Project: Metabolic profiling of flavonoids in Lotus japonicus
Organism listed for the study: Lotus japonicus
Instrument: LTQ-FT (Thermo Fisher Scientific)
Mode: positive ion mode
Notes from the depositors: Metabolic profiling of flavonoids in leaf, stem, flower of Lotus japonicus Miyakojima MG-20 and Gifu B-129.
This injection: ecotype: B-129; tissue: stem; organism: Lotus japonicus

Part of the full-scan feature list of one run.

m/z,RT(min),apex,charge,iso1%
380.032,38.33,1.8e4,1,20
1139.605,38.34,4.8e4,-,-
562.334,38.35,1.7e4,2,41
551.343,38.39,2.2e4,-,-
380.032,38.40,2.0e4,-,-
740.239,38.40,1.8e4,1,47
611.288,38.42,2.5e4,-,-
373.222,38.42,2.1e4,-,-
376.038,38.43,6.8e4,-,-
1102.658,38.44,1.7e4,-,-
242.119,38.46,2.5e4,2,26
550.849,38.46,2.2e4,-,-
266.232,38.47,4.2e4,-,-
955.399,38.47,3.9e4,1,49
665.282,38.47,2.2e4,-,-
811.390,38.48,3.3e4,-,-
377.043,38.48,3.2e4,-,-
1139.602,38.48,3.0e4,-,-
489.194,38.49,6.6e4,1,21
950.443,38.49,6.4e4,1,35
1125.648,38.50,1.1e5,-,-
551.341,38.50,2.2e4,-,-
816.969,38.51,5.1e4,-,-
543.314,38.53,1.9e4,-,-
380.032,38.54,2.4e4,-,-
377.040,38.56,4.5e4,-,-
1102.658,38.57,1.7e4,-,-
249.206,38.58,4.5e4,1,22
1222.584,38.58,1.6e4,1,55
1117.542,38.60,2.3e4,-,-
567.777,38.61,6.6e4,2,61
567.769,38.61,2.9e4,-,-
1152.551,38.63,5.8e4,-,-
266.232,38.63,5.4e4,-,-
797.468,38.63,3.6e4,1,53
1136.055,38.63,2.1e4,1,41
1157.535,38.64,1.0e5,1,52
973.500,38.64,7.1e4,1,54
989.495,38.66,6.2e4,1,57
633.400,38.66,4.0e4,1,41
471.347,38.66,2.6e4,1,39
827.442,38.66,2.3e4,-,-
615.389,38.66,1.9e4,-,-
1151.547,38.68,9.8e4,-,-
846.266,38.68,3.6e4,1,55
271.188,38.68,2.4e4,-,-
1153.554,38.68,2.3e4,-,-
1139.559,38.69,5.1e4,-,-
1158.490,38.69,3.0e4,-,-
378.035,38.69,6.6e4,1,19
249.206,38.71,4.4e4,-,-
380.032,38.72,2.2e4,-,-
770.250,38.74,4.0e4,1,34
875.260,38.74,3.0e4,-,-
652.281,38.74,2.3e4,-,-
636.258,38.74,1.7e4,-,-
271.188,38.75,1.7e4,-,-
816.965,38.76,1.7e4,-,-
635.254,38.77,5.5e4,-,-
670.311,38.78,3.3e4,-,-
868.287,38.79,2.3e4,1,51
333.649,38.80,7.9e4,-,-
378.035,38.80,6.7e4,-,-
850.276,38.80,5.7e4,1,49
668.285,38.80,3.4e4,-,-
222.434,38.80,2.2e4,-,-
814.965,38.81,3.7e4,-,-
249.206,38.82,4.6e4,-,-
691.286,38.82,1.8e4,-,-
890.269,38.82,1.7e4,-,-
705.253,38.83,3.9e4,1,37
721.217,38.83,2.7e4,-,-
344.640,38.83,1.9e4,2,52
1275.568,38.83,1.7e4,1,78
885.314,38.83,1.6e4,1,60
667.282,38.85,9.0e4,-,-
333.646,38.85,3.5e4,1,12
334.151,38.85,2.8e4,-,-
249.206,38.88,4.3e4,-,-
1119.655,38.89,3.5e4,-,-
729.210,38.89,2.0e4,-,-
312.114,38.89,2.8e4,-,-
1216.479,38.89,1.8e4,-,-
681.277,38.91,2.4e4,1,34
312.115,38.93,3.2e4,2,35
1230.423,38.93,2.9e4,1,62
559.181,38.93,2.0e4,-,-
377.042,38.93,4.9e4,-,-
541.182,38.93,4.4e4,-,-
1139.602,38.93,3.2e4,-,-
629.184,38.94,8.0e4,1,29
1215.475,38.94,2.3e4,-,-
1142.428,38.96,3.5e4,1,54
692.349,38.96,2.3e4,-,-
718.253,38.96,2.1e4,-,-
1147.384,38.96,1.7e4,-,-
629.168,38.97,7.9e4,-,-
1054.433,38.99,3.2e4,1,51
268.117,39.00,1.6e4,2,32
376.038,39.00,7.1e4,-,-
536.224,39.00,2.9e4,-,-
271.188,39.00,2.3e4,-,-
814.970,39.01,1.9e4,-,-
1217.412,39.02,3.8e4,-,-
1244.385,39.02,2.0e4,-,-
501.197,39.02,1.8e4,-,-
268.117,39.03,1.6e4,2,16
541.189,39.05,5.2e4,-,-
875.258,39.05,3.0e4,1,38
1101.655,39.05,2.4e4,-,-
380.032,39.05,2.3e4,-,-
388.160,39.05,1.7e4,-,-
266.232,39.07,4.7e4,1,16
249.206,39.07,4.7e4,-,-
1218.415,39.07,2.0e4,-,-
426.639,39.07,1.6e4,-,-
853.251,39.08,2.6e4,-,-
1011.443,39.08,1.8e4,-,-
329.836,39.11,1.7e4,-,-
1102.458,39.12,5.6e4,-,-
635.240,39.12,4.7e4,-,-
675.247,39.12,3.4e4,1,31
498.254,39.13,6.7e4,-,-
503.210,39.13,2.4e4,-,-
635.254,39.14,8.1e4,1,31
1214.374,39.14,4.2e4,-,-
652.281,39.14,3.2e4,-,-
335.146,39.14,1.7e4,2,33
818.966,39.15,2.3e4,-,-
551.856,39.15,1.7e4,-,-
1215.377,39.18,2.9e4,1,35
756.271,39.19,3.0e4,-,-
1103.656,39.20,2.7e4,-,-
721.233,39.20,2.0e4,-,-
878.307,39.22,1.6e4,1,38
810.388,39.25,9.2e4,-,-
1140.607,39.26,3.3e4,-,-
814.968,39.26,3.1e4,-,-
1012.480,39.27,7.3e4,-,-
670.234,39.27,2.1e4,-,-
1008.971,39.27,1.9e4,-,-
689.279,39.29,6.0e4,1,36
378.035,39.30,6.5e4,-,-
333.649,39.30,5.2e4,2,30
471.347,39.30,4.8e4,-,-
533.129,39.30,2.5e4,-,-
1013.484,39.30,2.5e4,-,-
821.247,39.30,2.3e4,-,-
920.354,39.30,2.3e4,-,-
472.353,39.31,4.2e4,-,-
990.467,39.32,8.3e4,-,-
494.742,39.32,5.8e4,2,49
329.836,39.32,2.9e4,3,54
885.318,39.32,2.7e4,1,49
329.833,39.32,2.7e4,3,59
329.830,39.32,2.4e4,3,49
333.646,39.32,2.4e4,-,-
1008.468,39.32,1.8e4,-,-
827.442,39.33,8.3e4,1,50
633.400,39.33,7.1e4,1,40
615.389,39.33,3.1e4,-,-
1011.445,39.34,6.1e4,-,-
815.992,39.36,4.0e4,-,-
817.989,39.36,3.6e4,-,-
551.102,39.36,3.6e4,-,-
616.392,39.36,2.3e4,-,-
380.032,39.36,2.6e4,-,-
1101.655,39.36,2.5e4,-,-
376.038,39.38,9.2e4,-,-
266.232,39.38,5.4e4,-,-
271.188,39.38,2.3e4,-,-
378.035,39.39,7.4e4,-,-
1257.628,39.39,2.6e4,-,-
235.180,39.39,2.2e4,-,-
651.411,39.39,2.2e4,-,-
627.802,39.39,1.6e4,-,-
1121.729,39.40,2.4e4,-,-
764.312,39.41,2.9e4,-,-
775.208,39.41,1.8e4,-,-
249.206,39.42,4.5e4,-,-
417.874,39.42,2.4e4,3,67
851.222,39.44,7.8e4,1,44
813.463,39.44,7.4e4,1,47
626.799,39.44,7.1e4,2,66
423.134,39.44,6.2e4,2,36
1263.634,39.44,5.5e4,-,-
945.505,39.44,4.4e4,1,47
1271.145,39.44,3.5e4,-,-
729.275,39.44,3.3e4,1,39
941.510,39.44,3.2e4,-,-
423.129,39.44,2.9e4,2,76
1277.605,39.44,2.7e4,-,-
417.870,39.44,2.7e4,3,59
417.879,39.44,2.5e4,3,64
793.219,39.44,2.5e4,-,-
1172.590,39.44,2.3e4,-,-
550.849,39.44,2.1e4,-,-
536.264,39.44,2.1e4,-,-
418.205,39.44,1.8e4,3,39
1273.122,39.44,1.7e4,2,157
